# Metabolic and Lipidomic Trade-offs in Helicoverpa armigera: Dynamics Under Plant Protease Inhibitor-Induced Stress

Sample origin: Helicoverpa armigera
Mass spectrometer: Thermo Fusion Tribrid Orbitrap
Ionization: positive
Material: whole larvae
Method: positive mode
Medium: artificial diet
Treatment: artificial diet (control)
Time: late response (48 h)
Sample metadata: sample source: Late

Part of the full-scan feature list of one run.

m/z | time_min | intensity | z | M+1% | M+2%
750.794 | 17.43 | 1.2e5 | 1 | 26 | -
740.765 | 17.43 | 4.8e4 | - | - | -
876.743 | 17.43 | 4.5e4 | - | - | -
818.782 | 17.46 | 1.1e5 | 1 | 26 | 63
548.828 | 17.46 | 7.1e4 | - | - | -
684.803 | 17.49 | 8.9e4 | - | - | -
1012.716 | 17.49 | 4.2e4 | - | - | -
886.768 | 17.52 | 1.1e5 | 1 | 26 | -
954.757 | 17.52 | 9.1e4 | 1 | 34 | 70
752.791 | 17.52 | 7.6e4 | - | - | -
1090.732 | 17.61 | 6.4e4 | - | - | -
559.518 | 17.61 | 5.0e4 | 1 | 41 | -
599.381 | 17.64 | 1.3e5 | 2 | 61 | -
621.394 | 17.64 | 1.2e5 | 2 | 70 | -
1022.744 | 17.64 | 7.8e4 | 1 | 38 | 65
1158.719 | 17.64 | 5.9e4 | - | - | -
1092.729 | 17.64 | 5.6e4 | - | - | -
795.816 | 17.64 | 5.0e4 | - | - | -
665.420 | 17.67 | 5.8e4 | 2 | 85 | -
643.407 | 17.70 | 8.1e4 | 2 | 66 | -
